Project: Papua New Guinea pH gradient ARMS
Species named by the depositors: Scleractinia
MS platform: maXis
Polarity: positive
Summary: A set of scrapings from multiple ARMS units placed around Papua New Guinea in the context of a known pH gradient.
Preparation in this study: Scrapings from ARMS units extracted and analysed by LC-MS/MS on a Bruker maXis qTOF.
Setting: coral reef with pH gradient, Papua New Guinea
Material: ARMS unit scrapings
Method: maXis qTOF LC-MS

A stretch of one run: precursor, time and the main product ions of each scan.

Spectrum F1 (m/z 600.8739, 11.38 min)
strong (>30%): 158.962 226.948 362.919 430.905
medium (5-30%): 225.080 227.958 243.938 294.941 296.936 336.927 363.927 366.914 371.252 381.330 394.880 395.053 396.890 397.030 410.865 430.950 431.916 467.289 469.917 472.886 498.895 551.067 557.552 558.022 561.912 566.862 566.897 570.883 597.600 598.392 598.498 599.337

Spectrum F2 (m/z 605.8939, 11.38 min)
strong (>30%): 158.957 197.970 200.951 226.948 265.957
medium (5-30%): 129.985 201.095 235.129 239.966 242.920 250.163 256.151 266.960 274.892 285.291 301.098 318.133 336.914 361.154 362.914 371.158 404.920 430.919 433.878 434.886 446.917 525.224 535.370 558.516 567.365 569.457 570.384 570.845 602.351 602.405 602.487

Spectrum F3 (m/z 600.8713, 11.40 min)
strong (>30%): 226.950 362.924 430.912
medium (5-30%): 90.975 158.965 188.148 228.951 230.958 233.153 269.243 285.099 294.936 301.216 327.902 366.884 396.947 421.082 426.798 431.916 436.856 436.939 439.189 446.888 491.922 498.898 530.849 534.841 556.251 598.495 598.913 599.356
weak (<5%): 159.966 227.956 404.904 516.883 566.882

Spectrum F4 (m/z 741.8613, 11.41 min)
strong (>30%): 129.986 226.948 265.959 294.935 336.926 362.922
medium (5-30%): 123.936 158.959 200.947 200.978 228.960 255.203 266.966 283.257 311.049 332.941 333.948 333.956 340.350 367.147 378.901 378.936 404.913 430.911 437.106 437.173 447.905 467.208 472.894 540.888 554.033 566.881 582.874 608.895 634.875 673.367

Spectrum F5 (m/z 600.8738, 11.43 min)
strong (>30%): 158.962 226.949 362.926 430.910
medium (5-30%): 130.083 200.949 216.923 227.952 242.926 243.938 260.945 261.115 265.965 294.938 295.954 310.912 336.924 363.928 382.178 394.298 394.889 397.216 430.979 434.069 456.864 464.373 466.219 466.399 480.905 496.913 498.891 499.895 502.849 561.422 566.894 598.436

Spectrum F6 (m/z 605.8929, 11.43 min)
strong (>30%): 200.949 226.949 265.958
medium (5-30%): 129.981 132.984 158.962 163.072 197.975 207.212 236.131 240.050 243.935 265.138 268.995 310.930 311.927 336.930 347.165 347.763 351.100 362.918 366.897 379.230 379.914 381.147 421.858 430.899 446.892 455.143 469.948 503.421 505.857 511.810 523.001 545.447 603.387

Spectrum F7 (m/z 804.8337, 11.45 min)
strong (>30%): 226.951 362.921 430.912 498.890
medium (5-30%): 142.929 158.959 259.870 264.921 294.941 363.940 383.097 401.929 429.509 432.914 437.189 447.929 463.945 472.909 499.891 530.905 532.934 537.405 566.868 566.940 598.871 600.845 601.230 602.876 634.864 636.503 658.108 664.977 702.852 704.871 735.568 738.508

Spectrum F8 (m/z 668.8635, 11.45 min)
strong (>30%): 226.949 362.923 430.909 498.902
medium (5-30%): 158.964 216.924 227.947 228.954 259.937 265.956 283.265 284.989 294.942 295.941 310.909 336.929 363.936 364.928 394.873 395.897 396.896 431.918 432.943 462.891 486.912 493.133 499.895 506.839 531.144 566.894 568.951 634.869 634.884 634.899 638.890 666.348

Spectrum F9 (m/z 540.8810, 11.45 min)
strong (>30%): 200.949 336.926
medium (5-30%): 129.984 132.987 158.964 197.970 226.950 227.851 245.081 249.176 255.976 265.962 268.956 270.981 271.046 271.115 273.996 283.858 294.932 311.921 362.923 384.946 403.465 404.919 407.123 423.213 430.908 435.897 447.895 469.940 472.900 502.453 538.365 538.910
weak (<5%): 535.100

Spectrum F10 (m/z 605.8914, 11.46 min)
strong (>30%): 158.964 200.951 226.949 265.962 336.924
medium (5-30%): 90.979 129.987 164.918 174.944 197.922 197.972 221.965 230.931 249.252 268.927 294.932 305.953 313.029 362.924 366.907 375.925 401.935 402.934 423.893 434.896 446.883 463.285 472.904 498.891 501.348 535.303 536.395 562.338 564.615 603.286 603.438

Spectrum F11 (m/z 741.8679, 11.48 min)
strong (>30%): 158.961 200.952 226.951 265.964 266.961 336.926 472.901
medium (5-30%): 148.123 189.163 228.950 242.918 270.108 270.979 273.050 294.937 333.956 362.927 376.934 378.914 401.932 401.965 404.907 404.928 426.103 430.914 437.891 469.937 509.408 570.882 580.998 609.341 660.799 695.573 717.825 728.722 739.539

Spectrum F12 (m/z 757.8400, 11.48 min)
strong (>30%): 158.961 226.952 404.922 488.878
medium (5-30%): 129.987 228.962 242.931 249.155 294.924 336.930 362.931 409.151 418.915 420.883 430.902 446.891 469.936 472.916 489.892 499.885 540.890 556.848 566.870 566.905 567.881 621.432 622.028 688.468 691.459 697.133 712.410 713.388 713.408 724.463 749.357 755.517

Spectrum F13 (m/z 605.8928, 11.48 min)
strong (>30%): 200.949 226.952 265.960
medium (5-30%): 129.986 155.176 158.967 159.972 197.972 218.926 227.948 230.905 242.010 242.928 243.940 248.161 266.963 268.948 294.933 298.914 309.103 336.926 362.924 364.929 366.894 371.164 378.900 378.927 387.161 399.328 414.005 414.701 430.906 473.877 577.033 587.377 603.563

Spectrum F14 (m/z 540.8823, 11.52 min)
strong (>30%): 200.954
medium (5-30%): 90.978 129.990 158.967 159.182 197.972 198.951 199.980 200.898 200.997 226.956 237.118 239.151 240.871 243.936 253.255 263.078 265.109 265.962 266.967 294.957 319.087 336.928 378.911 379.907 451.413 455.371 502.527 528.224 539.204

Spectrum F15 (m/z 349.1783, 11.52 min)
strong (>30%): 219.098 230.049 274.254 288.092 331.271 347.249

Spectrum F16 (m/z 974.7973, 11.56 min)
strong (>30%): 226.913 362.867 430.839 498.819 566.795 702.749
medium (5-30%): 158.933 173.057 227.912 294.187 294.886 336.869 366.249 431.842 464.817 493.030 499.810 499.842 500.814 541.791 567.822 608.762 634.770 670.071 680.917 703.725 711.469 722.703 761.702 770.717 772.730 841.364 877.538 884.260 906.627 906.691

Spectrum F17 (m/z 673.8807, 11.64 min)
strong (>30%): 200.949 226.947 265.959 336.918
medium (5-30%): 90.978 149.018 158.962 197.214 197.975 242.921 243.938 257.934 266.962 267.964 268.939 294.931 301.236 312.303 331.156 362.923 369.870 370.862 379.280 381.259 398.848 401.918 404.107 404.375 420.216 430.908 446.900 473.283 540.896 641.823 670.441 671.565

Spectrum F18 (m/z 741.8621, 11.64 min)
strong (>30%): 226.946 265.958 336.925
medium (5-30%): 158.968 200.952 213.164 227.955 266.960 294.935 296.940 306.882 320.217 333.960 337.050 362.920 366.887 369.201 371.188 379.911 397.220 401.935 404.910 422.868 430.910 447.915 469.912 498.898 515.919 536.434 537.430 540.879 567.890 571.862 643.832 739.554 739.697

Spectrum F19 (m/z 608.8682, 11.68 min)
strong (>30%): 129.987 200.950 226.951 265.959 336.929 404.908
medium (5-30%): 159.969 227.943 242.923 249.148 267.961 268.956 270.964 270.993 294.935 309.983 333.952 337.040 337.943 362.935 363.921 375.932 379.917 401.948 402.929 430.918 447.891 454.910 470.902 472.894 474.884 498.904 575.854 583.874 587.610 606.889

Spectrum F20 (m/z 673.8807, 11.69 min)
strong (>30%): 129.990 200.948 226.949 265.960
medium (5-30%): 132.982 158.959 197.969 216.929 227.952 228.957 238.102 242.926 267.965 268.949 294.932 310.930 311.935 333.967 334.997 336.918 337.113 355.924 362.922 363.939 388.142 404.910 430.909 438.068 443.923 446.897 505.173 513.063 540.898 605.297 638.949 671.624

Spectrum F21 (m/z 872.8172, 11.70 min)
strong (>30%): 226.950 362.924 430.914
medium (5-30%): 158.964 294.938 297.858 363.925 408.957 420.883 422.886 432.910 437.178 443.375 448.911 469.927 498.900 505.147 515.890 566.877 566.940 597.888 619.457 634.884 635.900 668.832 700.781 702.845 735.844 775.428 801.704 828.792 836.901 838.827 841.843 855.834 869.612

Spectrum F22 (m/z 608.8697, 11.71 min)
strong (>30%): 158.964 200.951 226.951
medium (5-30%): 129.985 135.003 168.014 197.973 201.950 227.962 256.965 265.959 266.966 267.962 268.944 269.028 270.976 285.315 329.230 336.922 337.924 356.882 362.917 362.957 378.898 379.918 391.892 393.304 402.958 405.206 430.892 493.911 515.890 540.306 543.257 591.259 606.401

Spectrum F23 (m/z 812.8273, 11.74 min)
strong (>30%): 150.126 226.951 401.942 498.908 537.921 608.877
medium (5-30%): 151.126 158.963 242.936 256.958 265.969 306.887 336.908 362.929 383.110 404.908 406.987 430.910 469.926 472.906 472.925 538.868 540.892 541.890 566.882 582.855 605.893 609.886 614.519 635.881 673.933 676.847 741.897 746.609 749.001 809.637

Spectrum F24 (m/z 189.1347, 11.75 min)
strong (>30%): 134.095 149.118
medium (5-30%): 108.088 115.039 134.125 146.095 148.107 150.147 157.088 158.095 160.107 161.109 173.080 174.111 187.124 189.138
weak (<5%): 150.118

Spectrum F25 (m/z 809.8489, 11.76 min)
strong (>30%): 150.128 226.951 336.929 362.922 472.896
medium (5-30%): 151.122 159.970 197.970 200.953 227.951 265.961 268.938 268.970 294.933 333.952 363.929 400.840 401.944 402.947 413.239 423.342 430.921 447.901 447.911 447.928 469.925 486.914 498.895 514.880 540.867 566.879 608.887 644.220 702.871 711.079 741.905

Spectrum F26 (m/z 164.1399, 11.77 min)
strong (>30%): 120.080 134.095 135.104 149.120 164.144
medium (5-30%): 83.074 106.066 110.992 119.076 121.089 122.095 136.106 137.125 146.097 148.110 149.908 153.086
weak (<5%): 135.914 136.088 143.824

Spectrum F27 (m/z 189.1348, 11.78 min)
strong (>30%): 134.097 149.121
medium (5-30%): 106.062 134.078 135.099 148.111 150.130 173.111 173.136 174.122
weak (<5%): 134.962

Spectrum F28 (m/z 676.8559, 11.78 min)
strong (>30%): 226.951 242.931 265.966 336.927 362.930 404.916 430.919 472.902
medium (5-30%): 135.010 197.965 200.955 216.925 228.956 266.964 268.928 268.955 270.972 315.193 321.160 334.955 337.948 382.297 393.176 401.933 402.960 406.908 447.913 469.921 469.968 511.877 540.897 566.895 579.912 582.871 605.398 660.595

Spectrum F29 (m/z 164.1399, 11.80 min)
strong (>30%): 134.096 135.105
medium (5-30%): 96.083 107.073 117.061 120.083 121.085 122.094 134.946 136.104 137.164 146.092 148.111 149.124 150.122 164.143

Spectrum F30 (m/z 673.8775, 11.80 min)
strong (>30%): 200.954 226.952 265.961 404.913
medium (5-30%): 129.990 132.960 158.963 197.979 230.930 242.925 243.943 264.926 265.995 268.943 301.149 302.221 306.244 336.930 352.903 356.975 378.927 393.109 398.240 400.941 404.988 411.264 419.335 430.919 434.895 472.912 498.907 507.125 510.168 538.853 559.293 660.834
